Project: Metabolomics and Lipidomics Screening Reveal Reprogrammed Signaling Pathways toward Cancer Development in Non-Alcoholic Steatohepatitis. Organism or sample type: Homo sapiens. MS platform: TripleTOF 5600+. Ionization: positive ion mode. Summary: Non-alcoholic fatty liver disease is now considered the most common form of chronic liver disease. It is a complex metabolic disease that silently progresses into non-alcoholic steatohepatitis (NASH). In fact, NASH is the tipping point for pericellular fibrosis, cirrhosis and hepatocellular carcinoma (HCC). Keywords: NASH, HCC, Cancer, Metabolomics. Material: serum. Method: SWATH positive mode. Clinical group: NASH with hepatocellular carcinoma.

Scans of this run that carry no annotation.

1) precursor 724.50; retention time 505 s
# mz;relative abundance [%]
682.4237;23
682.9316;21
683.9384;20
695.4147;22
696.4305;27
697.4351;32
699.4366;21
700.4202;28
701.4286;23
704.4373;22
705.4216;27
709.4161;32
709.9453;21
710.4474;23
712.4343;22
713.3444;100
713.4427;31
714.3538;58
715.3480;26
719.4197;23
721.4284;41
722.9536;22

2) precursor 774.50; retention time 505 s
# mz;relative abundance [%]
750.9460;33
751.4368;56
752.4606;59
752.9630;64
753.4633;100
753.9670;41
757.3605;57
759.9753;38
760.8104;34
760.9702;41
761.4687;100
761.8141;38
761.9675;34
762.4622;43
764.4709;33
765.4678;39
766.4747;84
766.8140;52
767.1395;62
767.4741;61
769.4551;33
771.4709;42

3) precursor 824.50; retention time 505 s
# mz;relative abundance [%]
787.4952;34
793.4939;39
793.9949;31
801.4775;32
803.4893;34
804.1567;38
804.4783;74
806.4743;39
807.4792;39
808.4979;100
808.9990;61
809.5012;63
809.9921;30
810.4968;87
811.4968;64
812.4773;45
814.4825;34
815.4910;32
816.4937;67
817.0042;47
817.4907;40
819.4089;46

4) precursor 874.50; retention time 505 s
# mz;relative abundance [%]
842.5119;24
843.0200;41
843.5239;24
849.0206;25
854.5012;31
854.9919;26
855.5013;39
856.0073;24
856.5145;25
862.4877;36
863.4207;100
863.5275;35
864.0343;64
864.4427;31
864.5257;60
865.0319;36
865.4338;26
868.5116;33
870.5136;30
871.5358;31
872.0237;61
872.5347;54

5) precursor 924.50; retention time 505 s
# mz;relative abundance [%]
692.2496;23
898.0536;23
899.0612;26
903.5360;39
904.5405;40
905.0640;25
905.5657;37
906.0486;28
906.5500;33
907.4548;43
910.5216;46
911.5397;24
912.5380;26
915.2291;24
918.0553;23
918.5459;33
919.5627;100
920.0696;71
920.5717;62
921.0640;30
921.5801;59
922.5916;36

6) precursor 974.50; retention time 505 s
# mz;relative abundance [%]
939.5652;19
946.5474;24
951.4699;26
951.5469;25
952.0505;22
952.5400;29
953.0812;30
953.5681;30
957.5462;31
958.0333;35
959.5359;100
960.5576;100
961.0815;38
961.5526;31
964.5588;26
965.5585;28
966.0438;33
966.5302;20
967.3388;22
967.5447;31
969.5172;22
971.5161;22

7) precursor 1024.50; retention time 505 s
# mz;relative abundance [%]
974.6102;52
975.0911;49
980.1066;48
983.0889;41
983.6044;100
984.0777;38
1000.5923;44
1001.5809;55
1002.6038;51
1004.5898;51
1005.0816;53
1005.5573;57
1006.3414;44
1007.0684;37
1008.6095;67
1009.2369;50
1013.0779;62
1013.5574;42
1014.5643;53
1015.0747;71
1016.6304;50
1021.5790;37

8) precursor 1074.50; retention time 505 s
# mz;relative abundance [%]
1039.1437;10
1053.5712;13
1054.6298;25
1055.6278;17
1056.5726;7
1056.6215;12
1058.4116;100
1059.4027;49
1060.4043;23
1060.6172;7
1061.1305;8
1064.6415;7
1065.9952;7
1066.5494;7
1068.6077;8
1069.6021;12
1070.1130;7
1070.6123;33
1071.3081;8
1071.5859;36
1071.8041;8
1072.6274;9

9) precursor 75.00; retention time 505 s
# mz;relative abundance [%]
52.0294;1
53.0019;16
53.0359;13
54.0134;3
55.0521;3
56.0478;2
58.0644;3
59.0484;100
60.0401;2
60.0489;8
60.0825;10
61.0253;5
61.0387;7
65.0359;4
67.0519;7
69.0434;19
70.0642;4
72.0451;4
72.0754;4
73.0637;4

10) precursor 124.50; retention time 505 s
# mz;relative abundance [%]
55.0540;10
58.0646;48
59.0480;21
59.0722;28
65.0374;19
67.0541;5
72.0798;17
73.0645;22
77.0384;11
79.0529;6
89.0586;7
91.0522;7
100.0729;6
106.0638;7
107.0825;6
108.0793;5
109.0986;8
114.0908;8
118.0868;100
119.0892;8
121.0272;14
122.0980;10

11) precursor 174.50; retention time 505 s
# mz;relative abundance [%]
69.0692;23
73.0646;27
81.0724;24
84.9611;41
91.0558;21
93.0623;30
105.0725;29
107.0494;27
117.0664;24
118.0840;24
128.0630;25
130.0663;22
133.0657;26
135.0431;90
135.0988;45
149.0216;100
149.1180;21
156.0818;38
157.0870;46
162.1158;33
163.0381;53
170.0925;28

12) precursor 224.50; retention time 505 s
# mz;relative abundance [%]
69.0708;14
77.0400;13
79.0560;12
91.0551;18
93.0706;24
129.0697;13
145.1014;15
149.0252;75
150.0266;14
159.0667;21
161.0630;11
165.0568;18
177.0565;14
179.0824;13
205.1619;100
207.1695;20
209.1489;12
216.0853;11
217.1096;17
219.1778;15
220.1867;33
222.1144;17

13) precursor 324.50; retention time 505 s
# mz;relative abundance [%]
87.0429;16
89.0592;84
133.0849;100
155.1007;13
177.1112;55
199.1251;10
219.1214;9
221.1393;14
227.1173;9
228.1175;10
273.1246;21
274.1147;14
296.1837;78
296.6856;26
297.1836;10
304.6948;20
305.1584;9
305.2028;11
315.1330;32
316.1795;62
316.6813;12
317.1148;11

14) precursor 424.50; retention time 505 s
# mz;relative abundance [%]
89.0592;45
133.0856;63
149.0232;16
151.0938;16
155.0681;16
177.1097;23
295.1021;22
371.2260;17
385.2215;18
391.2273;17
395.2332;17
396.7515;30
399.2568;33
405.7605;52
406.2620;22
409.1853;28
413.2366;100
413.7357;32
415.2509;44
416.2715;22
421.7505;21
422.2381;16

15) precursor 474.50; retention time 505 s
# mz;relative abundance [%]
89.0600;27
133.0871;40
177.1129;23
221.0848;24
341.0166;57
369.1273;22
429.0923;43
430.0895;33
445.1235;93
446.1212;33
447.1230;25
452.2874;38
452.7930;23
453.2132;29
453.3495;33
455.2502;29
457.2731;23
459.2833;62
460.2931;31
461.2966;100
461.8000;56
462.2984;26

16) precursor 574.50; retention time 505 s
# mz;relative abundance [%]
89.0602;14
133.0867;33
177.1128;19
221.1397;7
265.1637;6
309.1893;4
503.3045;4
543.2996;12
547.3306;93
548.3336;58
549.3362;11
560.3263;12
561.3251;6
562.3398;5
564.3555;100
565.3602;57
566.3603;21
567.3645;5
569.3121;16
570.3301;7
572.3602;10
572.8643;6

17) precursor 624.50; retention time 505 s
# mz;relative abundance [%]
89.0588;14
131.0710;6
133.0860;41
134.0901;6
177.1122;31
221.1382;12
265.1647;8
309.1928;6
547.3341;6
587.3264;22
588.3300;7
591.3577;98
592.3627;48
593.3638;16
604.3518;27
605.3574;9
608.3823;100
609.3878;69
610.3901;28
611.3884;6
613.3412;28
614.3476;9

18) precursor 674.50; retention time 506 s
# mz;relative abundance [%]
489.2357;1
633.3604;3
650.3937;6
650.7388;3
651.0746;1
651.3894;4
652.3989;1
653.3397;7
654.3386;3
654.3988;1
655.2801;2
655.4135;2
655.7449;4
656.0760;2
656.4069;2
662.3599;2
667.4232;1
668.4022;1
669.3121;100
670.3180;31
671.3144;17
672.3159;4

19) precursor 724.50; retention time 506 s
# mz;relative abundance [%]
629.3176;18
695.4338;13
696.4268;14
697.4344;18
697.9366;16
701.4174;14
704.4315;15
705.4225;20
706.4101;15
707.4106;14
708.4097;14
709.4283;16
710.4394;16
711.4373;13
713.3342;100
714.3513;37
715.3557;20
719.4052;23
720.4246;13
721.4230;26
722.4322;15
722.9519;19

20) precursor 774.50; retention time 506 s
# mz;relative abundance [%]
751.4274;47
751.9453;27
752.4499;46
752.9662;49
753.4619;43
753.9619;28
754.4523;28
757.3604;100
758.3660;56
759.4612;20
760.9744;28
761.4728;49
761.8025;32
762.1407;29
762.4530;32
765.4733;23
766.4773;39
766.8040;36
767.1371;44
767.4655;48
768.4641;34
771.4659;21

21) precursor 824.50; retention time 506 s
# mz;relative abundance [%]
787.4857;29
793.4863;40
794.4906;27
794.9910;24
803.4871;36
803.8214;47
804.1614;34
804.4976;28
806.4656;33
807.4814;39
808.4963;79
808.9963;49
809.4953;49
810.5071;100
811.4992;51
812.4771;26
816.4904;55
816.9964;50
817.4889;44
819.3968;44
822.4775;24
824.5074;36

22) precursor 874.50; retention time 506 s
# mz;relative abundance [%]
842.5032;23
843.0237;33
843.5232;34
849.5181;26
850.5106;35
854.5007;22
856.0128;24
856.5028;28
862.4850;30
863.0278;23
863.4228;100
864.0284;54
864.4276;35
864.5317;85
865.0322;44
865.5211;34
869.5003;39
869.8500;23
870.5294;24
871.5444;32
872.0248;59
872.5275;58

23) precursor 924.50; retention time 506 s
# mz;relative abundance [%]
898.0564;35
898.5596;37
902.4976;54
902.9946;42
903.5327;49
904.5597;52
905.5587;61
906.5547;42
907.4559;78
908.4558;37
910.5281;47
911.5546;48
916.5468;51
917.0281;35
918.5364;41
919.5652;100
920.0605;68
920.5713;53
921.0684;50
921.4537;33
921.5681;97
922.5793;57

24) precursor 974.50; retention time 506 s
# mz;relative abundance [%]
947.0585;15
950.5458;14
951.0573;19
951.5042;21
953.0899;19
953.5641;20
954.1098;15
956.5501;15
957.5457;33
958.0256;21
958.5349;33
959.0468;20
959.5463;100
960.5353;46
960.5920;16
961.0845;13
961.5416;25
962.5895;14
965.0397;17
966.5512;27
967.0397;13
967.5766;20

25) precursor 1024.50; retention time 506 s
# mz;relative abundance [%]
983.5950;83
985.0856;57
1002.0912;74
1003.0786;62
1003.5977;69
1005.0638;60
1005.5867;82
1006.0635;60
1007.0768;88
1007.5330;58
1008.6083;54
1009.1163;56
1010.1537;64
1012.6066;58
1013.0696;84
1013.5728;62
1014.5882;68
1015.0894;56
1016.0975;70
1021.0791;82
1022.0536;100
1022.5899;64

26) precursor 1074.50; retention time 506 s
# mz;relative abundance [%]
1050.1396;7
1052.6458;7
1053.6063;11
1054.6058;28
1055.6139;22
1056.6013;19
1057.6001;8
1058.3995;100
1058.5988;8
1059.3939;63
1060.4065;22
1061.1260;8
1061.6067;8
1063.5586;9
1065.6101;7
1066.6061;11
1068.6023;11
1070.6101;30
1071.2833;11
1071.6136;28
1072.2908;11
1072.5925;11

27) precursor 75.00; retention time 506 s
# mz;relative abundance [%]
50.0137;5
51.0235;7
52.8480;3
53.0029;9
53.0391;7
55.0535;2
56.0505;2
58.0257;4
58.0653;5
59.0505;100
60.0555;11
60.0809;6
61.0288;1
61.0421;1
69.0455;21
70.0669;3
72.0434;4
72.0782;8

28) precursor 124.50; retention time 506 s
# mz;relative abundance [%]
55.0530;12
56.0483;6
58.0645;54
59.0477;33
59.0719;22
65.0375;19
70.0652;9
72.0802;9
73.0633;28
77.0375;11
79.0534;12
83.0641;5
91.0549;10
106.0694;6
107.0770;6
109.0100;5
109.0790;6
109.0949;5
114.0915;10
118.0854;100
121.0262;8
122.0909;10

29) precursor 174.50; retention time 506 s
# mz;relative abundance [%]
73.0648;35
77.0401;35
79.0528;40
84.9601;60
91.0555;43
93.0685;60
109.0643;35
117.0643;42
118.0872;38
121.0282;39
133.0662;52
135.0459;98
135.0990;38
136.0793;36
141.9576;51
149.0241;100
150.0298;50
152.1406;35
158.1004;36
162.1166;51
163.0428;68
170.0997;74

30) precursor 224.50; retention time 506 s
# mz;relative abundance [%]
77.0393;19
91.0545;27
93.0696;19
104.9989;13
121.0271;13
121.0658;15
129.0684;16
145.1024;17
147.0803;19
149.0224;92
159.0661;20
161.0623;15
161.0932;16
165.0526;24
177.0560;16
205.1591;100
209.1518;15
211.1016;18
213.1828;12
217.1104;24
219.1734;15
220.1814;23
